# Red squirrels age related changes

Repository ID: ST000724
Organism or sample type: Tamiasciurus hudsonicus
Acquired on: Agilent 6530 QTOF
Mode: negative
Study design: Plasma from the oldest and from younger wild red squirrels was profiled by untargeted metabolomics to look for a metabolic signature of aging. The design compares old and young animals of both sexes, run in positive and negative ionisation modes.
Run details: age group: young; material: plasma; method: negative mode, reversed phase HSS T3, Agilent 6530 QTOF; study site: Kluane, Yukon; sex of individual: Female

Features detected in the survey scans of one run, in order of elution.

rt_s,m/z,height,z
1444,452.278,1.7e3,1
1445,659.513,7.0e3,1
1445,833.518,6.7e3,1
1446,687.545,2.1e3,1
1446,507.274,3.2e3,-
1446,877.533,2.7e3,1
1447,786.509,4.9e3,1
1447,942.546,3.8e3,1
1447,864.534,2.6e3,1
1447,653.584,1.8e3,1
1448,880.532,2.3e3,1
1448,986.533,2.8e3,1
1448,590.491,2.6e3,1
1448,908.520,2.2e3,1
1449,710.594,8.3e3,1
1450,788.975,9.3e3,1
1450,491.360,8.4e3,1
1450,778.520,2.6e3,-
1450,856.534,2.0e3,-
1450,720.505,1.8e3,1
1451,568.494,5.3e3,1
1451,512.281,2.8e3,-
1451,682.598,2.5e3,1
1452,468.255,1.0e4,1
1452,487.259,7.8e3,1
1452,781.587,6.0e3,1
1452,700.494,2.7e3,1
1452,982.748,2.4e3,1
1452,559.473,1.9e3,1
1452,385.333,3.0e3,1
1453,712.494,2.3e3,1
1454,806.497,2.1e3,1
1454,787.537,1.9e3,-
1454,773.580,9.5e3,1
1456,884.521,3.1e3,-
1456,886.523,1.9e3,1
1456,738.621,8.6e3,-
1456,962.535,4.7e3,1
1456,956.516,2.1e3,1
1456,134.890,1.9e3,-
1456,838.561,3.7e3,1
1456,362.946,3.5e3,-
1456,494.271,3.0e3,1
1456,433.330,2.9e3,1
1456,513.277,2.0e3,1
1456,620.290,2.0e3,1
1457,619.290,5.8e3,1
1457,538.296,5.3e3,1
1457,595.290,4.4e3,-
1457,912.510,2.3e3,1
1458,844.534,4.8e3,1
1458,231.932,3.3e3,-
1458,163.898,2.9e3,-
1458,119.908,2.3e3,-
1458,203.973,2.2e3,-
1458,768.518,2.1e3,1
1458,348.949,1.7e3,-
1458,882.549,2.0e3,1
1459,814.561,1.2e4,1
1459,804.540,1.7e3,-
1459,129.936,6.4e3,-
1459,986.535,3.0e3,1
1459,980.514,1.6e3,-
1460,740.537,2.7e3,-
1460,732.498,3.8e3,1
1460,908.520,2.4e3,1
1460,936.507,2.1e3,1
1461,830.501,3.4e3,1
1461,134.866,2.5e3,-
1462,761.582,6.5e3,-
1462,876.577,6.1e3,1
1462,293.179,1.7e3,-
1462,477.305,1.7e3,-
1462,853.576,9.1e3,1
1462,962.534,1.6e3,-
1463,894.548,1.1e4,1
1463,770.514,1.1e4,1
1463,704.524,2.4e3,1
1463,912.504,2.2e3,1
1463,720.502,1.6e3,1
1464,102.938,1.7e3,-
1464,765.525,3.6e3,-
1464,724.610,2.9e3,1
1465,708.498,7.1e3,1
1467,734.514,9.4e3,1
1468,772.534,2.3e3,-
1469,876.577,7.1e3,1
1469,806.574,2.0e3,-
1469,696.496,2.1e3,1
1469,862.444,1.6e3,-
1470,572.482,4.2e3,1
1470,696.613,2.8e3,1
1470,888.513,1.9e3,1
1470,752.524,1.8e3,-
1470,870.548,9.0e3,1
1471,507.274,3.3e3,-
1471,740.633,3.3e3,1
1471,706.541,1.8e3,1
1471,836.579,3.6e3,1
1471,938.521,1.8e3,1
1472,173.928,7.9e3,-
1472,842.548,1.2e4,1
1472,920.563,6.0e3,1
1472,710.514,2.5e3,1
1473,790.555,7.3e3,1
1473,353.343,3.3e3,1
1474,912.459,2.1e3,1
1474,776.528,1.7e3,1
1475,724.533,2.6e3,1
1478,174.953,3.4e3,-
1479,864.576,3.0e3,1
1479,964.542,1.6e3,1
1480,526.277,5.1e3,1
1480,473.400,3.4e3,1
1480,687.544,3.0e3,1
1480,914.521,2.8e3,1
1481,792.549,1.2e4,1
1481,598.498,3.4e3,1
1481,835.564,3.3e3,-
1481,788.527,3.2e3,-
1481,134.865,2.8e3,-
1481,782.569,2.4e3,1
1481,920.564,2.4e3,1
1481,115.921,2.2e3,-
1481,563.301,2.1e3,-
1481,744.546,2.0e3,-
1481,734.513,9.5e3,1
1481,421.227,8.3e3,1
1481,808.516,6.7e3,1
1481,738.513,4.6e3,-
1481,736.525,3.8e3,1
1481,815.538,3.6e3,-
1481,714.508,3.2e3,-
1481,148.929,3.0e3,-
1481,789.544,2.7e3,-
1481,431.191,2.2e3,-
1481,850.565,1.9e3,-
1482,754.538,1.2e4,1
1482,192.929,6.6e3,-
1482,179.056,6.3e3,-
1482,452.278,5.0e3,1
1482,255.233,4.6e3,1
1482,756.554,4.5e3,1
1482,621.304,4.5e3,1
1482,102.935,4.0e3,-
1482,283.265,4.0e3,1
1482,507.272,3.6e3,1
1482,110.976,3.2e3,-
1482,861.553,3.2e3,-
1482,337.205,3.0e3,1
1482,281.248,2.8e3,-
1482,845.546,2.6e3,-
1482,800.545,2.6e3,1
1482,857.523,2.4e3,1
1482,194.924,2.4e3,-
1482,916.618,2.2e3,1
1482,349.236,2.2e3,-
1482,279.232,2.2e3,-
1482,403.166,2.1e3,-
1482,455.270,1.9e3,-
1482,142.929,1.7e3,-
1482,411.242,1.7e3,-
1482,833.522,9.9e3,-
1482,832.523,8.9e3,-
1482,339.200,7.5e3,1
1482,887.564,7.3e3,1
1482,119.036,6.7e3,1
1482,447.252,5.0e3,1
1482,826.560,4.8e3,1
1482,362.236,4.2e3,1
1482,883.540,3.7e3,-
1482,760.529,3.2e3,1
1482,323.220,2.9e3,-
1482,886.546,2.9e3,-
1482,351.251,2.7e3,1
1482,912.463,2.5e3,-
1482,530.274,2.0e3,-
1482,215.032,1.7e3,-
1482,180.900,1.7e3,-
1482,377.272,1.7e3,-
1482,513.283,1.7e3,-
1482,813.574,1.7e3,-
1483,478.294,6.3e3,1
1483,870.448,4.9e3,1
1483,225.061,3.0e3,-
1483,132.868,2.6e3,-
1483,710.515,2.5e3,-
1483,868.559,2.2e3,1
1483,691.535,2.1e3,1
1483,574.497,1.1e4,1
1483,386.237,7.0e3,1
1483,562.297,5.0e3,-
1483,307.194,4.1e3,1
1483,509.288,2.3e3,-
1483,190.928,2.1e3,-
1484,908.574,4.7e3,1
1484,134.892,4.5e3,1
1484,836.577,4.0e3,1
1484,128.950,4.0e3,-
1484,132.935,3.8e3,-
